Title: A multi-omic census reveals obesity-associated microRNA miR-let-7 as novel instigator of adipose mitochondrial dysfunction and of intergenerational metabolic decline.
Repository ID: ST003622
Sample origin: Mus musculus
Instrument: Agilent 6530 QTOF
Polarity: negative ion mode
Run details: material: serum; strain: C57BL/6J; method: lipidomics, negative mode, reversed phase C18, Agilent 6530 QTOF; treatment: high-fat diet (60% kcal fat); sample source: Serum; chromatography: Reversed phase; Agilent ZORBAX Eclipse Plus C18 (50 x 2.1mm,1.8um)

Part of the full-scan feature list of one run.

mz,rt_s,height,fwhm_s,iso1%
337.234,115,1.6e3,13,-
430.161,115,1.4e3,70,-
497.297,115,1.3e3,12,-
171.138,115,1.1e3,6,-
340.129,115,1.9e3,71,-
431.183,115,1.1e3,16,-
720.415,115,1.1e3,9,-
299.203,116,1.3e3,6,-
292.034,116,1.7e3,10,-
726.326,117,1.4e3,6,-
233.032,118,2.2e3,50,-
277.186,118,1.2e3,3,-
644.320,118,1.2e3,6,-
388.033,118,1.1e3,8,-
345.078,119,1.2e3,8,-
181.015,119,1.2e3,2,-
241.221,120,1.9e3,19,-
239.204,120,1.9e3,11,-
277.189,120,1.2e3,3,-
305.219,120,1.6e3,40,-
219.011,120,1.3e3,10,-
221.019,121,1.8e3,5,-
209.008,121,1.4e3,37,-
158.942,121,1.7e3,21,-
146.979,122,1.1e3,9,-
500.178,123,1.4e3,29,-
401.139,123,1.9e3,28,-
282.255,123,1.4e3,22,-
543.305,124,1.2e3,6,-
217.126,125,2.3e3,10,-
359.002,125,1.5e3,23,-
335.041,125,1.4e3,15,-
241.218,125,1.3e3,3,-
467.197,125,1.3e3,6,-
197.058,125,1.2e3,5,-
599.363,125,1.2e3,9,60
555.217,125,1.4e3,7,-
253.142,126,1.1e3,15,-
61.992,126,3.1e3,51,-
473.214,126,2.0e3,7,33
363.178,126,1.3e3,9,-
325.186,126,1.2e3,16,-
385.194,126,1.1e3,8,-
221.015,127,1.3e3,3,-
463.295,128,1.1e3,10,-
132.872,129,1.6e3,49,-
423.149,129,1.5e3,3,-
384.315,129,2.7e3,8,38
146.976,129,1.2e3,8,-
202.039,129,1.1e3,4,-
413.289,129,1.1e3,8,-
216.940,130,2.2e3,17,-
195.087,131,1.2e3,2,-
456.999,132,1.8e3,46,-
159.981,133,2.3e3,19,-
401.138,133,1.8e3,19,-
703.005,133,1.3e3,49,-
340.132,133,1.1e3,7,-
299.262,134,1.4e3,11,-
221.013,134,1.2e3,4,-
539.001,134,1.7e3,51,-
389.293,135,3.4e3,110,-
155.006,135,1.9e3,40,-
134.869,135,1.8e3,43,-
174.006,136,2.9e3,49,-
309.186,136,2.4e3,3,28
375.189,136,1.2e3,6,-
441.233,136,3.3e3,7,31
171.100,136,1.4e3,5,-
413.196,136,1.4e3,8,-
390.297,136,1.3e3,16,-
422.147,138,1.6e3,17,-
523.235,138,1.7e3,5,-
621.003,138,1.4e3,51,-
383.224,139,2.4e3,7,-
158.942,139,1.8e3,30,-
568.397,139,1.3e3,9,-
555.342,139,1.1e3,14,-
96.972,140,1.1e3,47,-
377.100,140,1.1e3,10,-
197.967,141,2.7e3,47,-
219.009,141,1.5e3,16,-
219.011,141,1.6e3,4,-
217.126,142,2.2e3,22,-
382.016,142,1.2e3,34,-
146.975,143,1.6e3,16,-
195.996,143,1.2e3,14,-
311.178,144,1.6e3,7,-
657.220,144,1.3e3,9,-
711.315,144,2.4e3,9,-
225.010,144,1.8e3,7,-
389.196,145,2.5e3,9,34
493.213,145,2.3e3,8,33
325.217,145,2.2e3,4,22
338.203,145,2.2e3,8,-
575.213,145,1.5e3,4,41
269.248,145,1.4e3,24,-
523.264,145,2.7e3,8,36
411.210,145,2.6e3,7,-
581.232,145,1.8e3,8,-
533.296,145,1.8e3,9,-
741.511,145,1.8e3,6,52
807.433,145,1.6e3,5,44
806.438,145,1.6e3,8,-
365.238,145,1.4e3,8,-
529.427,145,1.3e3,5,-
171.103,145,1.3e3,15,-
793.317,145,1.2e3,8,-
294.184,145,1.1e3,6,-
639.402,145,1.1e3,6,-
391.264,146,2.2e3,6,-
423.154,146,2.0e3,47,-
321.213,146,1.2e3,10,-
351.200,146,1.1e3,6,-
266.154,146,1.1e3,13,-
953.598,146,2.1e3,6,65
585.351,146,1.6e3,12,-
602.287,146,1.4e3,8,48
441.252,146,1.4e3,5,-
321.207,146,1.3e3,6,-
378.102,146,1.3e3,34,-
663.234,146,1.1e3,9,-
454.122,147,1.6e3,61,-
563.290,147,1.4e3,7,-
475.216,147,1.4e3,5,-
217.167,147,1.3e3,4,-
311.176,147,1.5e3,10,-
377.098,147,1.1e3,19,-
195.086,148,1.4e3,8,-
448.179,148,1.4e3,13,-
464.315,148,1.4e3,8,-
482.158,148,1.1e3,4,-
464.321,149,1.1e3,6,-
500.178,149,1.2e3,18,-
219.011,150,1.3e3,5,-
655.422,150,2.5e3,6,50
340.130,151,1.4e3,21,-
221.017,151,1.4e3,13,-
209.008,152,1.2e3,10,-
179.062,152,1.2e3,5,-
325.193,152,1.1e3,7,-
300.014,153,1.7e3,9,-
417.320,153,1.3e3,19,-
234.981,154,1.4e3,25,-
216.939,155,1.8e3,15,-
403.125,155,1.1e3,25,-
225.009,155,2.4e3,18,-
444.334,155,1.2e3,5,-
219.008,156,1.5e3,34,-
468.321,156,1.2e3,7,-
983.013,157,1.3e3,32,-
101.006,157,2.0e3,39,-
375.180,157,1.1e3,6,-
323.224,158,2.3e3,7,32
627.020,158,2.0e3,49,-
752.514,159,1.8e3,7,44
311.174,159,1.6e3,25,-
101.938,159,1.2e3,13,-
347.152,159,1.2e3,10,-
155.010,160,1.4e3,5,-
753.514,160,1.2e3,6,-
221.010,160,1.2e3,8,-
101.022,160,1.1e3,3,-
441.257,160,1.5e3,13,-
325.188,160,1.4e3,9,-
171.101,160,1.3e3,7,-
633.037,160,1.1e3,16,-
479.323,161,2.7e3,6,45
337.232,161,2.0e3,9,-
709.022,161,1.2e3,21,-
671.269,161,2.3e3,4,42
457.001,161,1.2e3,3,-
146.976,162,1.6e3,9,-
397.230,162,2.0e3,56,-
373.019,162,1.5e3,4,-
195.089,162,1.4e3,7,-
159.981,163,3.0e3,30,-
197.053,163,1.4e3,5,-
778.529,163,3.0e3,5,56
401.137,163,1.5e3,16,-
217.126,164,1.8e3,5,-
223.143,164,1.4e3,9,-
291.203,165,2.1e3,33,-
523.367,165,1.8e3,3,-
319.234,165,1.3e3,17,-
321.006,165,1.2e3,30,-
497.214,165,2.5e3,2,34
689.250,165,2.3e3,8,43
473.264,165,1.8e3,9,34
771.253,165,1.2e3,9,-
915.532,165,1.1e3,5,-
421.255,166,2.1e3,7,43
765.239,166,1.7e3,2,-
197.056,166,1.3e3,6,-
347.223,166,3.0e3,7,27
337.212,166,2.7e3,4,-
821.468,166,2.6e3,4,57
339.203,166,2.1e3,4,-
1200.234,166,2.1e3,6,44
666.432,166,1.5e3,5,-
